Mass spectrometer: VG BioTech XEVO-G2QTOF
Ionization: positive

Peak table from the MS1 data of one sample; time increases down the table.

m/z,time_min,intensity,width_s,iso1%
617.428,11.04,3.7e2,1,49
637.298,11.04,3.3e2,1,50
482.416,11.04,4.1e2,1,-
781.544,11.04,3.4e2,2,-
756.558,11.04,4.5e2,1,-
591.398,11.04,3.7e2,2,-
402.190,11.05,6.4e2,1,-
555.458,11.05,3.7e2,1,-
384.221,11.05,6.0e2,2,-
554.460,11.05,5.4e2,2,-
381.250,11.05,5.0e2,1,-
402.206,11.05,4.6e2,2,-
559.085,11.05,3.7e2,2,-
755.522,11.05,6.0e2,0,-
288.172,11.05,3.4e2,0,-
547.362,11.05,7.8e2,1,-
381.241,11.06,7.7e2,1,-
557.093,11.06,7.2e2,3,-
315.197,11.06,3.6e2,2,-
423.389,11.06,3.4e2,1,-
392.279,11.06,6.0e2,2,-
459.321,11.06,5.2e2,1,-
465.375,11.06,5.2e2,3,-
537.169,11.06,4.3e2,1,-
843.459,11.06,3.8e2,1,-
538.162,11.06,3.6e2,0,-
1007.523,11.06,5.7e2,1,-
635.405,11.06,4.3e2,1,-
231.100,11.06,9.6e2,1,-
421.350,11.06,6.8e2,1,-
536.167,11.06,6.5e2,3,-
756.542,11.06,5.3e2,1,-
460.315,11.06,4.7e2,2,-
465.385,11.06,4.3e2,2,-
421.361,11.06,6.0e2,1,-
288.168,11.06,5.3e2,1,-
756.547,11.06,3.7e2,2,-
377.325,11.06,6.2e2,2,-
617.419,11.06,5.4e2,1,-
557.080,11.06,3.7e2,1,-
371.261,11.06,3.6e2,1,-
283.262,11.07,5.4e2,2,28
558.099,11.07,4.7e2,1,-
547.355,11.07,5.1e2,2,-
755.524,11.07,5.4e2,1,-
381.246,11.07,4.2e2,1,-
510.423,11.07,3.8e2,2,-
1007.545,11.07,3.7e2,1,-
557.106,11.07,5.4e2,1,-
85.076,11.07,4.9e2,1,-
231.144,11.08,4.8e2,1,-
554.517,11.08,8.9e2,1,-
616.425,11.08,6.1e2,1,-
450.384,11.08,4.2e2,1,-
686.527,11.08,4.0e2,1,-
686.496,11.08,7.1e2,1,61
623.248,11.08,6.4e2,1,-
780.543,11.08,3.3e2,1,-
623.256,11.09,5.0e2,1,-
450.376,11.09,5.6e2,1,-
755.518,11.09,5.6e2,1,-
408.296,11.09,5.4e2,1,-
755.526,11.09,4.5e2,3,57
231.141,11.09,4.4e2,1,-
487.293,11.09,3.6e2,1,-
503.335,11.09,5.9e2,2,-
399.255,11.09,5.2e2,2,-
203.104,11.09,3.7e2,1,-
536.171,11.09,3.4e2,1,-
443.277,11.10,6.5e2,2,-
754.545,11.10,7.1e2,1,-
717.586,11.10,4.6e2,1,-
510.433,11.10,4.3e2,1,-
953.554,11.10,3.3e2,1,-
450.384,11.10,4.4e2,1,-
281.253,11.10,4.1e2,1,-
203.107,11.10,7.5e2,1,-
196.064,11.10,5.7e2,4,-
378.267,11.10,6.0e2,1,-
157.101,11.10,5.3e2,2,-
88.076,11.10,4.2e2,1,-
415.288,11.10,4.0e2,3,-
625.267,11.10,8.5e2,0,-
236.150,11.10,4.5e2,1,-
581.408,11.11,6.1e2,1,-
761.478,11.11,4.5e2,2,62
801.434,11.11,4.5e2,1,-
608.256,11.11,4.8e2,1,-
171.151,11.11,3.8e2,1,-
131.087,11.11,3.6e2,1,-
582.429,11.11,6.6e2,1,-
625.273,11.12,9.5e2,1,56
260.172,11.12,7.4e2,3,-
231.101,11.12,5.7e2,1,-
547.367,11.12,3.8e2,1,-
806.547,11.12,6.1e2,2,-
761.496,11.12,3.4e2,1,-
181.124,11.12,3.6e2,1,-
779.518,11.12,3.5e2,1,-
600.402,11.12,4.1e2,1,-
617.417,11.12,3.8e2,1,-
170.097,11.12,3.6e2,1,-
381.243,11.13,6.9e2,0,-
610.276,11.13,4.6e2,3,-
149.931,11.13,9.1e2,14,-
503.326,11.13,5.0e2,1,-
338.224,11.13,3.4e2,1,-
620.251,11.13,9.3e2,1,-
203.110,11.13,4.7e2,1,-
510.437,11.13,3.9e2,2,-
422.379,11.13,5.2e2,2,-
583.422,11.14,4.0e2,2,-
583.440,11.14,7.6e2,1,-
270.283,11.14,7.7e2,1,-
624.287,11.14,4.7e2,1,-
808.564,11.14,3.4e2,1,-
1241.529,11.15,8.6e2,2,78
381.240,11.15,6.6e2,2,-
378.261,11.15,4.3e2,1,-
799.429,11.15,9.8e2,1,-
271.279,11.15,4.9e2,2,-
1241.553,11.15,7.1e2,1,-
102.128,11.15,6.8e2,2,-
584.438,11.15,6.5e2,2,22
1279.491,11.15,5.7e2,2,58
1240.532,11.15,3.3e2,1,-
207.121,11.15,4.0e2,2,-
196.061,11.15,3.9e2,1,-
803.449,11.16,6.8e2,2,-
745.491,11.16,4.9e2,1,32
1242.512,11.16,4.1e2,1,-
422.376,11.16,3.8e2,1,-
615.432,11.16,3.7e2,1,-
754.528,11.16,6.9e2,2,-
807.544,11.16,3.3e2,1,-
716.559,11.16,4.7e2,2,-
379.270,11.16,4.1e2,1,-
661.222,11.16,3.4e2,2,-
101.071,11.17,6.3e2,4,-
608.257,11.17,5.3e2,1,-
808.549,11.17,4.2e2,2,-
378.264,11.17,3.8e2,1,-
647.219,11.17,3.4e2,1,-
383.213,11.17,5.7e2,1,-
754.537,11.17,4.9e2,1,-
469.308,11.17,3.5e2,1,-
85.076,11.17,6.4e2,6,-
617.416,11.17,3.7e2,1,-
263.238,11.17,3.4e2,2,-
503.337,11.18,4.5e2,1,-
104.107,11.18,7.8e2,2,-
554.518,11.18,3.6e2,1,-
576.096,11.18,3.3e2,1,-
383.221,11.18,6.7e2,1,-
601.420,11.18,5.4e2,1,-
845.483,11.18,4.7e2,1,-
181.123,11.18,4.7e2,1,-
577.111,11.18,5.6e2,2,-
287.161,11.19,6.1e2,1,-
372.100,11.19,5.8e2,1,-
469.310,11.19,5.6e2,1,-
378.259,11.19,4.3e2,1,-
577.093,11.19,3.6e2,1,-
337.211,11.19,3.5e2,1,-
754.514,11.19,5.4e2,3,-
799.423,11.19,4.3e2,1,-
503.326,11.19,3.4e2,1,-
576.106,11.19,8.9e2,1,-
610.279,11.19,5.1e2,1,-
623.286,11.19,5.1e2,1,-
196.062,11.19,3.4e2,2,-
432.354,11.19,7.6e2,5,-
802.466,11.20,5.9e2,1,-
547.361,11.20,4.2e2,1,-
102.128,11.20,7.2e2,2,-
469.299,11.20,5.4e2,1,-
591.389,11.20,3.4e2,1,-
282.280,11.20,7.9e2,1,-
1087.592,11.20,5.4e2,1,79
622.285,11.20,5.8e2,1,-
375.167,11.20,5.4e2,1,-
661.415,11.21,5.0e2,2,-
583.431,11.21,8.6e2,1,-
469.305,11.21,7.7e2,2,27
601.427,11.21,4.6e2,1,-
1087.617,11.21,7.7e2,1,86
362.246,11.21,6.9e2,1,-
401.202,11.21,6.7e2,1,-
657.256,11.21,4.7e2,0,-
235.151,11.21,3.9e2,1,-
287.166,11.21,3.8e2,1,-
260.175,11.21,3.4e2,1,-
181.124,11.22,3.5e2,1,-
381.241,11.22,6.7e2,2,-
624.252,11.22,5.4e2,1,-
754.532,11.22,3.8e2,1,-
596.268,11.22,3.7e2,1,-
1087.629,11.22,6.2e2,2,-
1185.551,11.22,4.4e2,1,-
623.269,11.22,3.9e2,1,-
